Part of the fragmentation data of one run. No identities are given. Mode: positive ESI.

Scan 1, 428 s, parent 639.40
> 51.33=35%
> 111.05=25%
> 183.80=26%
> 201.06=30%
> 280.12=29%
> 280.91=27%
> 322.87=25%
> 325.20=27%
> 333.30=29%
> 343.14=30%
> 370.92=25%
> 372.16=29%
> 375.19=27%
> 383.12=26%
> 391.20=26%
> 396.28=31%
> 398.47=25%
> 406.77=41%
> 451.29=25%
> 460.81=29%
> 553.31=50%
> 556.31=34%
> 569.30=27%
> 575.03=25%
> 605.24=25%
> 635.91=33%
> 639.41=100%
> 639.51=31%

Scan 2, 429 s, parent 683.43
> 124.69=11%
> 137.13=10%
> 148.08=14%
> 171.11=10%
> 176.14=12%
> 177.07=11%
> 182.63=12%
> 193.08=13%
> 235.13=17%
> 337.07=11%
> 341.19=10%
> 387.26=10%
> 399.10=10%
> 420.25=11%
> 426.20=10%
> 475.75=15%
> 480.25=12%
> 511.42=12%
> 523.34=11%
> 525.37=11%
> 593.38=10%
> 597.32=13%
> 599.43=11%
> 657.73=10%
> 667.38=15%
> 681.39=10%
> 681.45=16%
> 683.43=100%

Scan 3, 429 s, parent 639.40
> 127.04=8%
> 132.61=9%
> 136.64=14%
> 155.07=10%
> 156.07=9%
> 170.08=9%
> 171.09=10%
> 179.24=9%
> 199.09=11%
> 200.09=8%
> 246.11=9%
> 271.15=10%
> 301.15=12%
> 305.18=10%
> 307.18=8%
> 340.89=9%
> 342.00=10%
> 362.86=9%
> 365.15=10%
> 375.19=9%
> 392.89=10%
> 418.31=9%
> 419.23=8%
> 499.61=8%
> 527.62=9%
> 556.00=9%
> 637.32=15%
> 639.41=100%

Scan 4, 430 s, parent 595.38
> 70.68=29%
> 103.07=20%
> 117.09=28%
> 127.03=24%
> 128.96=21%
> 171.05=28%
> 184.89=22%
> 199.09=27%
> 261.22=22%
> 291.22=25%
> 297.16=30%
> 301.14=20%
> 319.19=27%
> 366.20=29%
> 413.32=20%
> 415.25=25%
> 416.82=20%
> 452.82=31%
> 455.22=25%
> 486.37=24%
> 507.43=27%
> 516.94=20%
> 557.26=20%
> 557.82=25%
> 592.52=19%
> 593.03=32%
> 595.39=100%
> 595.48=24%

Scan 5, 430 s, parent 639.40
> 106.30=11%
> 139.09=12%
> 155.07=12%
> 158.09=11%
> 200.10=13%
> 215.13=15%
> 216.09=12%
> 219.64=13%
> 236.97=11%
> 255.11=14%
> 260.13=11%
> 282.20=12%
> 288.93=12%
> 307.21=12%
> 315.17=12%
> 375.22=11%
> 376.20=12%
> 379.29=13%
> 419.21=11%
> 495.26=11%
> 500.77=12%
> 516.34=11%
> 533.33=14%
> 549.66=11%
> 553.29=16%
> 590.69=14%
> 639.41=100%
> 639.48=12%

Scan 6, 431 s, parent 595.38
> 87.93=21%
> 137.13=13%
> 170.09=16%
> 171.07=11%
> 172.07=18%
> 181.08=15%
> 200.10=11%
> 277.17=12%
> 310.35=12%
> 321.23=15%
> 322.19=14%
> 330.88=13%
> 371.52=12%
> 378.70=11%
> 391.18=12%
> 393.49=12%
> 469.23=11%
> 491.21=12%
> 493.30=12%
> 509.26=20%
> 509.32=13%
> 510.29=11%
> 519.95=12%
> 523.30=11%
> 525.85=17%
> 554.38=14%
> 593.32=15%
> 595.38=100%

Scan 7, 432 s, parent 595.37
> 111.04=9%
> 121.86=8%
> 126.06=8%
> 127.03=9%
> 128.04=9%
> 141.05=8%
> 155.07=8%
> 158.96=10%
> 162.94=7%
> 215.09=8%
> 217.07=8%
> 241.11=8%
> 244.12=15%
> 245.10=9%
> 276.93=9%
> 277.15=8%
> 284.27=9%
> 287.16=8%
> 303.14=7%
> 305.81=8%
> 317.20=8%
> 375.22=8%
> 377.20=9%
> 441.69=8%
> 469.28=8%
> 509.28=27%
> 593.38=8%
> 595.38=100%

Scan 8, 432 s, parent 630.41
> 75.83=10%
> 121.53=11%
> 138.13=10%
> 160.09=24%
> 166.08=13%
> 176.12=13%
> 196.06=13%
> 197.06=10%
> 198.08=9%
> 205.07=11%
> 205.25=11%
> 232.13=15%
> 236.09=11%
> 237.10=10%
> 243.16=10%
> 274.77=10%
> 298.09=10%
> 301.09=10%
> 339.15=12%
> 341.14=10%
> 356.15=13%
> 388.31=10%
> 476.26=11%
> 493.28=100%
> 494.28=27%
> 496.28=12%
> 551.75=13%
> 628.75=14%

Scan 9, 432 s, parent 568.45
> 96.09=26%
> 109.10=22%
> 111.71=24%
> 119.09=26%
> 123.12=27%
> 149.10=27%
> 151.07=25%
> 158.96=38%
> 161.43=30%
> 189.11=26%
> 196.06=50%
> 197.07=100%
> 198.07=22%
> 226.95=29%
> 229.07=23%
> 235.13=27%
> 311.29=42%
> 312.30=38%
> 322.88=26%
> 354.19=22%
> 368.35=67%
> 369.37=42%
> 373.16=24%
> 394.39=28%
> 431.23=85%
> 432.23=25%
> 533.33=22%
> 568.45=38%

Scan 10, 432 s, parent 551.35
> 72.96=12%
> 111.62=11%
> 127.03=10%
> 139.07=10%
> 158.05=14%
> 186.09=10%
> 215.10=10%
> 215.13=10%
> 227.13=13%
> 232.09=10%
> 236.14=11%
> 248.82=10%
> 258.89=11%
> 283.24=18%
> 310.16=10%
> 335.22=10%
> 364.23=14%
> 364.82=11%
> 367.17=11%
> 369.17=12%
> 465.27=11%
> 466.24=13%
> 466.34=11%
> 490.28=13%
> 518.35=11%
> 519.27=10%
> 551.36=100%
> 551.43=17%

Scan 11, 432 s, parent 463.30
> 140.95=23%
> 191.14=20%
> 199.09=22%
> 205.05=18%
> 216.93=21%
> 218.97=16%
> 221.86=19%
> 248.89=22%
> 254.99=17%
> 284.89=15%
> 287.19=15%
> 293.14=24%
> 307.21=15%
> 329.13=19%
> 329.17=16%
> 331.21=17%
> 331.31=16%
> 335.19=29%
> 337.16=19%
> 341.09=18%
> 350.89=22%
> 399.29=15%
> 402.17=19%
> 417.16=17%
> 419.17=19%
> 461.20=21%
> 463.30=100%
> 463.36=15%

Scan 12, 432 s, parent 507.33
> 53.30=14%
> 109.10=15%
> 111.05=14%
> 140.03=16%
> 142.06=16%
> 155.06=18%
> 161.10=23%
> 171.07=14%
> 235.12=14%
> 249.10=12%
> 277.17=15%
> 293.10=12%
> 301.14=15%
> 306.86=19%
> 313.86=15%
> 333.27=17%
> 371.15=14%
> 373.11=12%
> 378.08=12%
> 379.07=13%
> 381.17=16%
> 461.80=15%
> 464.78=13%
> 467.52=14%
> 468.65=15%
> 497.81=15%
> 505.34=17%
> 507.32=100%

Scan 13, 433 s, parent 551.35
> 115.97=6%
> 125.05=6%
> 127.04=7%
> 142.06=10%
> 155.07=6%
> 156.07=7%
> 170.09=6%
> 171.06=18%
> 186.09=6%
> 197.07=8%
> 199.11=7%
> 200.09=6%
> 215.08=6%
> 228.12=6%
> 258.57=7%
> 259.11=7%
> 287.15=11%
> 300.89=8%
> 303.17=6%
> 364.86=6%
> 437.22=8%
> 448.88=7%
> 465.25=17%
> 465.29=9%
> 485.35=7%
> 490.25=7%
> 551.35=100%
> 551.47=8%

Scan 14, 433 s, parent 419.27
> 70.33=11%
> 73.37=16%
> 105.06=12%
> 121.10=10%
> 147.00=17%
> 178.17=14%
> 221.06=13%
> 222.90=12%
> 224.22=19%
> 234.94=22%
> 235.09=17%
> 235.13=10%
> 240.92=12%
> 244.47=16%
> 252.90=14%
> 277.19=16%
> 282.16=14%
> 285.88=24%
> 293.15=12%
> 294.12=18%
> 313.58=8%
> 319.17=13%
> 334.20=12%
> 389.12=17%
> 417.25=11%
> 417.30=22%
> 419.20=12%
> 419.28=100%

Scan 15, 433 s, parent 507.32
> 87.99=14%
> 110.06=14%
> 127.04=21%
> 149.06=12%
> 155.07=17%
> 173.04=12%
> 203.10=13%
> 223.08=13%
> 261.15=14%
> 265.07=13%
> 280.15=13%
> 285.51=12%
> 287.13=15%
> 328.91=16%
> 329.48=14%
> 351.22=15%
> 354.82=14%
> 362.84=14%
> 371.19=14%
> 373.09=14%
> 373.28=12%
> 399.54=14%
> 407.80=12%
> 420.84=12%
> 460.81=12%
> 507.26=16%
> 507.33=100%
> 507.41=16%

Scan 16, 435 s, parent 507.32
> 111.04=8%
> 128.04=6%
> 142.06=10%
> 155.06=15%
> 171.06=11%
> 173.05=6%
> 173.08=6%
> 184.10=5%
> 203.41=5%
> 207.88=5%
> 225.08=5%
> 235.11=6%
> 243.12=4%
> 288.00=4%
> 293.17=5%
> 307.15=5%
> 330.60=4%
> 373.11=4%
> 381.18=8%
> 391.25=5%
> 421.23=7%
> 435.23=4%
> 447.53=4%
> 478.38=4%
> 505.34=4%
> 507.08=4%
> 507.33=100%
> 507.41=8%

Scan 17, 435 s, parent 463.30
> 50.92=8%
> 139.00=7%
> 181.91=8%
> 187.08=7%
> 215.09=9%
> 244.98=11%
> 273.03=9%
> 280.93=8%
> 307.51=11%
> 332.80=8%
> 336.97=11%
> 366.15=8%
> 377.18=22%
> 378.18=7%
> 383.85=8%
> 391.21=9%
> 392.21=12%
> 400.28=9%
> 401.16=10%
> 403.93=13%
> 418.86=8%
> 419.25=7%
> 433.30=7%
> 444.82=8%
> 445.21=12%
> 460.36=8%
> 463.30=100%
> 463.35=12%

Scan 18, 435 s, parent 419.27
> 112.05=10%
> 146.12=12%
> 151.08=9%
> 171.07=12%
> 215.08=7%
> 222.91=9%
> 240.92=10%
> 248.04=7%
> 249.18=11%
> 256.51=7%
> 277.14=10%
> 279.98=4%
> 296.19=9%
> 306.87=12%
> 330.21=8%
> 333.18=7%
> 342.87=6%
> 345.15=11%
> 354.15=10%
> 357.22=10%
> 361.24=10%
> 361.69=3%
> 372.23=6%
> 417.26=3%
> 417.29=7%
> 419.28=100%
> 419.34=10%

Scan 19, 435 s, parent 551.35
> 75.94=17%
> 91.67=16%
> 92.61=15%
> 111.04=15%
> 144.07=17%
> 154.09=15%
> 171.70=15%
> 186.11=16%
> 194.95=17%
> 199.09=17%
> 200.10=17%
> 215.11=15%
> 279.41=17%
> 287.14=16%
> 296.88=17%
> 305.13=18%
> 331.18=14%
> 346.92=14%
> 368.91=15%
> 415.19=15%
> 415.25=17%
> 416.22=15%
> 417.18=16%
> 430.25=14%
> 466.25=22%
> 548.47=14%
> 549.33=14%
> 551.35=100%

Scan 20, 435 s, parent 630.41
> 95.09=18%
> 154.40=18%
> 156.30=17%
> 158.97=18%
> 160.09=15%
> 197.07=25%
> 225.64=14%
> 237.07=19%
> 288.91=20%
> 292.25=14%
> 301.78=18%
> 319.23=14%
> 339.14=14%
> 344.10=16%
> 356.16=16%
> 375.21=15%
> 397.59=15%
> 413.90=16%
> 425.14=16%
> 438.26=17%
> 492.29=16%
> 493.28=100%
> 493.36=17%
> 494.28=52%
> 495.31=17%
> 540.17=15%
> 628.41=14%
> 630.39=15%

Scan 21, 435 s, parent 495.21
> 111.54=77%
> 133.08=63%
> 147.11=81%
> 157.08=31%
> 184.07=60%
> 214.92=75%
> 220.95=50%
> 231.08=69%
> 268.14=40%
> 269.10=71%
> 293.12=100%
> 304.85=52%
> 306.16=92%
> 312.79=63%
> 315.18=96%
> 336.17=58%
> 338.19=79%
> 353.21=58%
> 362.21=44%
> 364.81=48%
> 383.17=65%
> 386.80=37%
> 410.30=83%
> 416.63=83%
> 458.50=77%
> 493.29=56%
> 493.32=56%
> 495.32=56%

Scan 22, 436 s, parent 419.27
> 75.76=5%
> 111.05=9%
> 123.09=5%
> 128.04=5%
> 136.91=4%
> 142.06=6%
> 156.07=5%
> 157.07=4%
> 159.04=4%
> 179.51=4%
> 197.01=5%
> 226.06=5%
> 242.92=4%
> 259.46=5%
> 261.69=4%
> 280.08=5%
> 292.12=4%
> 293.14=17%
> 315.56=7%
> 331.26=4%
> 333.17=11%
> 363.21=4%
> 364.83=4%
> 399.91=4%
> 400.37=5%
> 414.77=5%
> 417.38=7%
> 419.28=100%

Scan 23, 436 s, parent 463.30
> 46.32=6%
> 51.70=6%
> 89.47=6%
> 105.02=6%
> 125.80=6%
> 127.03=6%
> 155.07=8%
> 156.07=6%
> 171.06=5%
> 183.04=6%
> 194.94=6%
> 201.07=5%
> 206.37=6%
> 215.09=6%
> 215.12=5%
> 226.96=7%
> 243.13=7%
> 254.78=6%
> 282.13=5%
> 299.05=6%
> 337.17=6%
> 376.75=5%
> 377.19=11%
> 377.29=6%
> 382.00=7%
> 456.04=6%
> 463.16=7%
> 463.30=100%

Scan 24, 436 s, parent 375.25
> 66.09=18%
> 68.29=11%
> 79.80=14%
> 93.05=10%
> 147.49=15%
> 148.83=12%
> 158.35=15%
> 217.79=14%
> 231.13=17%
> 240.91=14%
> 249.11=18%
> 263.12=16%
> 290.88=9%
> 315.19=13%
> 336.96=3%
> 339.92=9%
> 375.25=100%

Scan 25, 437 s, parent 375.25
> 61.49=10%
> 73.71=18%
> 95.11=11%
> 105.06=18%
> 108.52=15%
> 117.38=13%
> 136.08=17%
> 138.26=6%
> 149.04=17%
> 152.05=11%
> 171.86=18%
> 222.90=20%
> 229.15=21%
> 231.03=13%
> 233.80=10%
> 246.12=13%
> 249.11=15%
> 249.14=12%
> 250.11=11%
> 251.18=11%
> 255.91=12%
> 289.15=12%
> 304.46=11%
> 325.70=15%
> 331.26=11%
> 340.89=11%
> 343.18=9%
> 375.25=100%

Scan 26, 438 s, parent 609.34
> 150.96=12%
> 157.95=12%
> 183.05=16%
> 200.96=16%
> 203.11=13%
> 233.15=14%
> 252.87=15%
> 261.13=16%
> 263.70=16%
> 271.15=12%
> 303.21=13%
> 305.22=14%
> 309.18=14%
> 331.23=14%
> 333.22=16%
> 345.24=12%
> 391.25=12%
> 407.18=13%
> 407.64=19%
> 412.22=13%
> 444.32=14%
> 477.82=12%
> 520.74=14%
> 605.86=15%
> 606.37=16%
> 607.43=15%
> 609.34=100%
> 609.45=17%

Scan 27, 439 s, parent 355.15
> 103.06=7%
> 105.03=11%
> 105.07=17%
> 107.09=11%
> 109.10=12%
> 119.09=7%
> 121.10=16%
> 122.11=5%
> 137.06=5%
> 149.06=12%
> 150.49=6%
> 151.04=100%
> 152.04=9%
> 177.05=13%
> 179.03=11%
> 205.05=51%
> 221.07=6%
> 229.04=5%
> 233.04=45%
> 234.05=11%
> 235.06=11%
> 243.07=5%
> 253.08=6%
> 259.06=6%
> 267.10=7%
> 291.13=7%
> 319.13=10%
> 337.14=6%

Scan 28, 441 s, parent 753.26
> 101.06=26%
> 133.99=25%
> 157.12=25%
> 205.15=23%
> 295.15=26%
> 316.80=28%
> 329.24=23%
> 392.90=25%
> 399.12=100%
> 399.22=25%
> 400.13=45%
> 401.24=33%
> 417.19=26%
> 419.22=23%
> 423.17=23%
> 431.23=26%
> 437.27=22%
> 479.18=43%
> 506.03=29%
> 552.24=30%
> 581.36=28%
> 590.17=22%
> 590.24=25%
> 654.44=24%
> 668.07=32%
> 671.39=28%
> 676.74=22%
> 687.44=23%

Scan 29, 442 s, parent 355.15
> 64.34=13%
> 75.06=12%
> 91.68=12%
> 98.45=12%
> 105.07=15%
> 106.08=12%
> 109.10=27%
> 119.05=13%
> 121.10=36%
> 151.04=100%
> 152.04=29%
> 161.06=13%
> 179.02=12%
> 180.09=12%
> 189.05=15%
> 194.10=12%
> 201.06=17%
> 205.05=61%
> 206.05=17%
> 229.04=12%
> 233.04=32%
> 237.83=14%
> 243.06=12%
> 253.08=25%
> 281.08=12%
> 289.09=13%
> 308.09=12%
> 309.15=20%

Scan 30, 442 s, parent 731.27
> 102.38=19%
> 158.97=30%
> 217.12=24%
> 235.72=22%
> 267.09=24%
> 330.88=35%
> 331.22=20%
> 333.18=23%
> 343.03=20%
> 376.26=21%
> 377.14=100%
> 377.26=22%
> 378.14=20%
> 378.18=20%
> 398.88=24%
> 415.09=37%
> 452.82=21%
> 456.29=23%
> 517.37=25%
> 517.47=20%
> 561.33=26%
> 657.41=22%
> 710.24=23%
> 711.45=24%
> 718.71=27%
> 722.78=21%
> 727.48=22%
> 728.99=24%

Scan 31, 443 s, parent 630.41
> 145.06=19%
> 160.96=17%
> 161.06=23%
> 181.08=19%
> 191.07=20%
> 196.07=29%
> 277.17=17%
> 289.16=19%
> 291.13=27%
> 293.13=20%
> 315.29=21%
> 327.01=19%
> 339.16=18%
> 347.16=18%
> 356.15=33%
> 356.20=18%
> 361.28=17%
> 371.19=18%
> 373.31=21%
> 402.81=19%
> 447.87=18%
> 492.25=18%
> 493.28=100%
> 494.29=51%
> 495.29=21%
> 497.33=22%
> 610.14=18%
> 628.45=21%

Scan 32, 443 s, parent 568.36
> 51.01=24%
> 56.13=33%
> 56.96=22%
> 148.09=27%
> 151.04=29%
> 158.37=36%
> 158.97=25%
> 170.83=31%
> 197.07=100%
> 202.29=27%
> 226.95=88%
> 231.10=24%
> 262.17=25%
> 264.14=22%
> 267.13=23%
> 275.09=22%
> 282.76=24%
> 303.41=22%
> 305.23=25%
> 319.09=27%
> 362.94=22%
> 367.59=27%
> 375.12=27%
> 413.22=27%
> 429.25=23%
> 431.23=83%
> 432.23=35%
> 434.27=34%

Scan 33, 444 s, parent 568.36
> 52.84=33%
> 73.84=25%
> 86.06=28%
> 97.06=35%
> 118.06=29%
> 123.12=30%
> 140.96=28%
> 151.58=30%
> 158.96=53%
> 170.72=25%
> 171.12=33%
> 197.07=100%
> 215.13=26%
> 226.96=57%
> 234.05=26%
> 263.13=27%
> 267.17=32%
> 308.10=31%
> 327.63=39%
> 333.75=39%
> 356.32=28%
> 411.22=26%
> 423.24=25%
> 429.27=42%
> 431.23=78%
> 432.25=25%
> 433.28=26%
> 566.38=28%

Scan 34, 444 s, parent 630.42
> 63.48=19%
> 106.90=21%
> 137.14=18%
> 151.00=21%
> 151.15=18%
> 158.98=17%
> 160.10=18%
> 169.07=14%
> 193.11=22%
> 193.56=15%
> 196.07=17%
> 197.10=21%
> 226.95=27%
> 260.62=14%
> 288.92=15%
> 299.09=17%
> 302.22=17%
> 327.11=38%
> 339.16=21%
> 356.16=29%
> 425.26=18%
> 463.32=17%
> 493.28=100%
> 493.36=15%
> 494.30=22%
> 526.65=15%
> 627.91=22%
> 628.86=20%

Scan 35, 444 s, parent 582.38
> 75.88=56%
> 77.25=41%
> 119.28=45%
> 123.12=44%
> 144.10=55%
> 154.46=41%
> 157.11=45%
> 158.96=40%
> 163.14=43%
> 187.16=37%
> 197.07=37%
> 199.16=54%
> 216.87=42%
> 235.21=40%
> 242.92=37%
> 303.09=40%
> 326.07=64%
> 330.89=36%
> 414.84=39%
> 434.05=51%
> 443.23=65%
> 445.24=100%
> 446.26=37%
> 462.21=51%
> 478.91=36%
> 524.24=41%
> 530.92=50%
> 579.35=40%

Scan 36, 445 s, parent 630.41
> 107.05=33%
> 133.99=32%
> 162.93=44%
> 196.06=37%
> 197.07=34%
> 198.07=40%
> 225.22=49%
> 226.94=34%
> 233.08=34%
> 237.51=37%
> 275.16=37%
> 279.12=34%
> 302.10=70%
> 303.12=37%
> 326.80=32%
> 336.87=37%
> 349.17=32%
> 355.15=32%
> 357.14=53%
> 362.23=40%
> 395.17=32%
> 492.28=32%
> 493.28=100%
> 494.29=40%
> 547.37=38%
> 620.34=44%
> 628.48=38%
> 630.55=34%

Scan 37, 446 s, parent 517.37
> 57.59=21%
> 121.10=21%
> 123.04=23%
> 123.08=27%
> 140.96=30%
> 149.10=24%
> 153.05=19%
> 158.96=17%
> 175.08=17%
> 186.08=25%
> 235.14=21%
> 249.14=22%
> 290.86=17%
> 306.11=21%
> 344.16=25%
> 352.86=20%
> 361.19=21%
> 364.90=17%
> 378.19=19%
> 405.19=19%
> 431.22=18%
> 459.28=19%
> 462.86=23%
> 470.08=21%
> 482.18=17%
> 515.40=20%
> 517.30=17%
> 517.37=100%

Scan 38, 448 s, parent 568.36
> 46.40=22%
> 60.23=25%
> 101.04=28%
> 126.18=29%
> 146.98=22%
> 158.97=55%
> 165.09=30%
> 174.13=24%
> 175.11=27%
> 196.06=27%
> 197.07=86%
> 198.07=31%
> 226.95=27%
> 276.16=25%
> 285.23=35%
> 341.46=25%
> 363.62=28%
> 390.84=21%
> 402.86=20%
> 411.25=26%
> 425.21=23%
> 428.22=20%
> 431.24=100%
> 433.30=27%
> 438.19=23%
> 451.90=23%
> 565.34=20%
> 566.30=21%

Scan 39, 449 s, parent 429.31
> 110.76=12%
> 158.96=31%
> 159.10=6%
> 200.27=10%
> 208.09=14%
> 226.95=17%
> 227.07=14%
> 245.88=13%
> 276.24=16%
> 296.48=3%
> 311.29=11%
> 318.11=7%
> 332.84=12%
> 361.27=10%
> 392.15=16%
> 415.26=9%
> 427.35=15%
> 429.26=9%
> 429.32=100%
> 429.43=6%

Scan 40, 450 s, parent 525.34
> 67.62=20%
> 158.97=30%
> 224.12=25%
> 237.10=27%
> 240.92=18%
> 253.14=17%
> 263.13=18%
> 270.24=26%
> 273.00=25%
> 303.17=25%
> 308.89=22%
> 329.24=24%
> 337.24=18%
> 342.85=28%
> 345.81=20%
> 361.85=18%
> 373.26=28%
> 385.28=19%
> 439.30=19%
> 447.29=23%
> 461.49=16%
> 477.27=21%
> 499.23=21%
> 522.25=21%
> 523.30=20%
> 525.08=18%
> 525.34=100%
> 525.66=19%

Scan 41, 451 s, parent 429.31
> 155.75=5%
> 158.97=65%
> 198.93=16%
> 227.19=9%
> 300.88=11%
> 310.53=15%
> 311.28=19%
> 313.29=13%
> 315.22=17%
> 322.83=22%
> 343.16=25%
> 357.69=6%
> 379.10=16%
> 383.74=16%
> 385.53=7%
> 387.43=11%
> 388.92=13%
> 389.88=11%
> 390.60=13%
> 393.54=10%
> 406.18=20%
> 424.10=10%
> 427.40=15%
> 429.18=19%
> 429.22=16%
> 429.32=100%
> 429.55=9%

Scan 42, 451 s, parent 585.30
> 70.41=49%
> 112.81=41%
> 121.06=55%
> 128.96=42%
> 144.06=38%
> 157.10=52%
> 158.98=58%
> 189.16=44%
> 207.10=38%
> 217.16=45%
> 221.11=44%
> 237.07=54%
> 245.11=57%
> 249.19=38%
> 287.60=38%
> 288.12=45%
> 311.26=53%
> 325.05=90%
> 326.06=100%
> 327.07=97%
> 358.10=38%
> 445.25=81%
> 446.26=68%
> 447.28=42%
> 458.34=41%
> 463.33=48%
> 507.28=39%
> 585.57=40%

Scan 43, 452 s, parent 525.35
> 136.49=44%
> 155.06=40%
> 165.17=53%
> 181.04=51%
> 191.19=42%
> 227.09=46%
> 243.12=83%
> 248.08=44%
> 275.13=51%
> 297.23=53%
> 316.69=52%
> 321.12=53%
> 331.22=38%
> 337.23=38%
> 346.14=49%
> 372.16=38%
> 374.12=36%
> 376.81=35%
> 380.09=35%
> 403.23=49%
> 445.28=36%
> 464.13=68%
> 522.35=33%
> 522.61=32%
> 523.25=51%
> 523.33=51%
> 523.44=58%
> 525.35=100%

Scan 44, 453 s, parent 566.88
> 45.91=38%
> 93.06=31%
> 97.53=29%
> 102.33=38%
> 124.33=33%
> 129.42=29%
> 158.97=73%
> 173.14=30%
> 189.16=26%
> 196.06=50%
> 196.47=39%
> 197.02=25%
> 197.07=100%
> 198.07=26%
> 199.09=32%
> 226.95=62%
> 235.10=25%
> 289.10=29%
> 316.16=25%
> 322.86=26%
> 365.19=25%
> 371.16=30%
> 403.30=26%
> 431.23=61%
> 432.23=28%
> 509.34=26%
> 543.34=25%
> 548.45=26%

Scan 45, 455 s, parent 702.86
> 103.05=27%
> 110.00=28%
> 147.08=28%
> 158.96=38%
> 209.07=28%
> 226.95=100%
> 227.00=33%
> 259.15=32%
> 341.27=27%
> 343.23=43%
> 349.15=35%
> 352.94=27%
> 371.16=27%
> 389.34=43%
> 406.24=38%
> 419.20=35%
> 431.28=33%
> 436.25=27%
> 457.61=30%
> 465.15=28%
> 506.61=30%
> 530.33=30%
> 560.44=33%
> 567.28=27%
> 675.71=28%
> 699.46=35%
> 699.50=31%
> 703.02=30%

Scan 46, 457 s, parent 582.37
> 76.10=32%
> 105.08=40%
> 123.12=29%
> 126.06=27%
> 135.08=28%
> 137.06=41%
> 137.67=28%
> 143.08=28%
> 147.08=50%
> 153.09=35%
> 159.12=30%
> 161.09=25%
> 173.13=59%
> 176.15=31%
> 205.14=32%
> 240.38=33%
> 243.95=30%
> 289.09=27%
> 308.91=28%
> 382.86=28%
> 388.12=35%
> 413.21=29%
> 425.25=34%
> 443.24=47%
> 445.25=100%
> 463.21=28%
> 501.79=25%
> 579.34=51%

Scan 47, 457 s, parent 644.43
> 195.09=33%
> 196.10=34%
> 197.08=30%
> 255.86=30%
> 284.16=43%
> 303.09=35%
> 311.13=35%
> 323.88=37%
> 336.82=31%
> 344.95=30%
> 355.16=31%
> 356.20=30%
> 371.16=53%
> 372.16=61%
> 378.18=28%
> 388.26=38%
> 391.26=28%
> 392.33=27%
> 420.86=30%
> 507.30=66%
> 508.37=30%
> 509.35=34%
> 558.51=29%
> 574.88=32%
> 580.34=30%
> 642.44=100%
> 642.92=77%
> 644.44=30%

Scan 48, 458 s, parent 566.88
> 123.36=29%
> 143.10=24%
> 146.68=24%
> 157.12=26%
> 158.96=56%
> 191.11=28%
> 191.15=24%
> 196.06=22%
> 197.07=100%
> 226.95=54%
> 228.94=22%
> 230.93=24%
> 247.08=22%
> 252.88=23%
> 263.10=22%
> 273.10=23%
> 285.99=27%
> 289.10=22%
> 316.12=24%
> 322.14=22%
> 366.91=21%
> 376.70=28%
> 403.03=26%
> 421.25=28%
> 431.24=94%
> 432.23=46%
> 525.39=22%
> 527.30=22%

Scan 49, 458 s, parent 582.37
> 95.51=18%
> 109.06=21%
> 119.08=20%
> 123.12=21%
> 133.07=18%
> 135.05=23%
> 135.99=18%
> 163.15=25%
> 172.13=22%
> 187.16=24%
> 197.07=33%
> 204.28=18%
> 226.07=19%
> 226.96=33%
> 235.09=20%
> 262.89=22%
> 263.90=18%
> 294.21=23%
> 308.90=24%
> 326.07=39%
> 348.92=22%
> 379.20=20%
> 398.77=19%
> 443.24=20%
> 445.25=100%
> 447.25=20%
> 458.40=20%
> 537.36=19%

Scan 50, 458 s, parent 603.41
> 95.09=21%
> 99.08=20%
> 104.68=18%
> 105.23=19%
> 122.93=19%
> 165.13=19%
> 177.44=20%
> 221.08=18%
> 226.94=21%
> 269.09=23%
> 295.14=21%
> 302.20=20%
> 317.20=21%
> 323.84=25%
> 331.21=20%
> 357.86=27%
> 403.16=20%
> 449.20=17%
> 479.34=18%
> 505.25=21%
> 574.79=18%
> 577.69=19%
> 582.42=27%
> 585.40=33%
> 600.52=22%
> 601.34=21%
> 601.45=27%
> 603.41=100%

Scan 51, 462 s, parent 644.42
> 73.89=22%
> 157.06=20%
> 158.96=26%
> 180.07=23%
> 192.61=20%
> 195.09=37%
> 215.80=23%
> 227.95=22%
> 238.88=20%
> 255.10=20%
> 262.93=24%
> 315.19=23%
> 330.88=21%
> 331.17=20%
> 342.23=30%
> 355.13=20%
> 371.16=31%
> 384.21=20%
> 434.37=23%
> 479.37=21%
> 507.30=100%
> 508.29=25%
> 600.39=22%
> 625.41=27%
> 641.44=31%
> 641.59=38%
> 642.75=20%
> 642.91=36%

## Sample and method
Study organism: Actinomyces
Mass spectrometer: maXis
Dataset: ICBG Stuffs Upload
Keywords: proteomics
